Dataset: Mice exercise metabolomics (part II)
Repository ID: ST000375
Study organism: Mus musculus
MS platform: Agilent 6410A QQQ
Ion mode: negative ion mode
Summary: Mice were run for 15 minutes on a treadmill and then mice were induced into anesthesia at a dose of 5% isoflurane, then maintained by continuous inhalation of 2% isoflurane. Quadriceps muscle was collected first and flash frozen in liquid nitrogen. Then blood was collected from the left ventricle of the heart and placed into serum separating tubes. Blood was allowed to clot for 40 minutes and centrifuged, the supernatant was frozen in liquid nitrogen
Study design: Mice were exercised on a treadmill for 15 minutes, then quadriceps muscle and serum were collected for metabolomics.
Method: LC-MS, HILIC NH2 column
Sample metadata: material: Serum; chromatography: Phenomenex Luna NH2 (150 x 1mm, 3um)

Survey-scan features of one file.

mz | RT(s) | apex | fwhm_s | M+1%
208.941 | 1517 | 1.4e4 | 13 | -
210.940 | 1519 | 6.1e3 | 6 | -
286.920 | 1521 | 1.1e4 | 11 | -
207.078 | 1521 | 7.2e3 | 9 | -
210.935 | 1530 | 6.3e3 | 20 | -
258.926 | 1532 | 8.2e3 | 25 | -
172.964 | 1544 | 2.4e4 | 4 | -
175.049 | 1544 | 1.2e4 | 4 | 12
286.917 | 1544 | 1.1e4 | 9 | -
232.930 | 1545 | 1.9e4 | 4 | -
210.937 | 1545 | 6.5e3 | 9 | -
312.912 | 1548 | 5.1e3 | 20 | -
210.933 | 1567 | 6.4e3 | 7 | -
312.913 | 1571 | 4.9e3 | 54 | -
208.938 | 1573 | 1.5e4 | 30 | -
210.937 | 1574 | 6.1e3 | 8 | -
336.903 | 1581 | 6.7e3 | 45 | -
966.001 | 1581 | 6.2e3 | 425 | -
258.926 | 1588 | 8.6e3 | 70 | -
288.914 | 1595 | 5.5e3 | 84 | -
172.962 | 1602 | 2.8e4 | 78 | -
232.930 | 1606 | 2.1e4 | 56 | -
136.941 | 1606 | 4.5e3 | 78 | -
210.937 | 1608 | 8.4e3 | 47 | -
154.952 | 1609 | 1.5e4 | 78 | 13
208.940 | 1612 | 1.8e4 | 47 | -
286.918 | 1614 | 1.2e4 | 25 | -
207.077 | 1614 | 1.0e4 | 6 | 17
207.074 | 1621 | 1.0e4 | 78 | -
265.153 | 1622 | 5.5e3 | 7 | 19
175.048 | 1624 | 1.8e4 | 69 | -
255.239 | 1624 | 7.3e3 | 14 | 27
980.017 | 1625 | 4.9e4 | 427 | 22
232.930 | 1645 | 1.9e4 | 105 | -
286.917 | 1645 | 1.1e4 | 99 | -
210.937 | 1647 | 8.1e3 | 52 | -
288.915 | 1669 | 5.3e3 | 73 | -
255.238 | 1672 | 5.5e3 | 58 | -
175.048 | 1680 | 1.9e4 | 58 | -
208.940 | 1680 | 1.6e4 | 22 | -
247.046 | 1685 | 9.1e3 | 36 | -
247.048 | 1698 | 8.5e3 | 5 | -
210.938 | 1698 | 6.7e3 | 7 | -
175.050 | 1699 | 2.0e4 | 7 | -
208.939 | 1708 | 1.5e4 | 35 | -
210.936 | 1708 | 6.7e3 | 38 | -
247.049 | 1728 | 9.6e3 | 9 | -
255.238 | 1728 | 5.9e3 | 57 | -
175.048 | 1729 | 2.0e4 | 38 | -
248.977 | 1730 | 4.5e3 | 32 | -
207.074 | 1732 | 1.3e4 | 46 | -
175.051 | 1743 | 2.2e4 | 25 | -
247.048 | 1744 | 1.0e4 | 5 | -
232.933 | 1746 | 1.2e4 | 16 | -
154.955 | 1747 | 4.9e3 | 22 | -
247.044 | 1748 | 1.0e4 | 9 | -
286.918 | 1750 | 8.0e3 | 72 | -
210.936 | 1756 | 5.9e3 | 103 | -
208.942 | 1757 | 1.3e4 | 35 | -
255.241 | 1757 | 5.8e3 | 24 | -
247.049 | 1760 | 1.0e4 | 19 | -
232.929 | 1764 | 1.2e4 | 14 | -
248.980 | 1764 | 4.8e3 | 25 | -
249.045 | 1764 | 4.8e3 | 34 | -
286.915 | 1771 | 7.5e3 | 35 | -
154.951 | 1771 | 4.5e3 | 211 | -
172.962 | 1777 | 8.5e3 | 133 | -
208.938 | 1780 | 1.2e4 | 90 | 13
232.930 | 1787 | 1.1e4 | 28 | -
175.047 | 1791 | 2.2e4 | 201 | -
207.074 | 1798 | 1.5e4 | 97 | -
249.040 | 1804 | 5.1e3 | 18 | -
232.927 | 1805 | 1.0e4 | 8 | -
248.977 | 1813 | 5.4e3 | 25 | -
286.918 | 1820 | 7.0e3 | 15 | -
249.044 | 1821 | 4.6e3 | 12 | 14
232.928 | 1825 | 1.0e4 | 42 | -
255.237 | 1826 | 6.7e3 | 88 | -
249.040 | 1826 | 5.0e3 | 31 | -
286.915 | 1827 | 6.6e3 | 32 | -
247.045 | 1833 | 1.2e4 | 131 | -
232.931 | 1834 | 9.0e3 | 10 | -
248.977 | 1842 | 6.0e3 | 43 | -
255.239 | 1856 | 6.0e3 | 13 | -
208.938 | 1872 | 1.2e4 | 214 | -
210.936 | 1889 | 5.5e3 | 39 | -
247.047 | 1891 | 1.2e4 | 9 | -
172.961 | 1904 | 6.5e3 | 43 | -
232.928 | 1916 | 8.9e3 | 34 | -
210.935 | 1920 | 5.0e3 | 30 | -
232.927 | 1940 | 9.4e3 | 75 | -
172.959 | 1955 | 6.0e3 | 22 | -
175.046 | 1956 | 2.0e4 | 64 | -
172.961 | 1963 | 6.4e3 | 64 | -
232.930 | 2010 | 8.0e3 | 11 | -
210.934 | 2020 | 4.9e3 | 65 | -
232.927 | 2036 | 8.2e3 | 64 | -
207.074 | 2048 | 1.4e4 | 12 | -
249.040 | 2069 | 6.3e3 | 251 | -
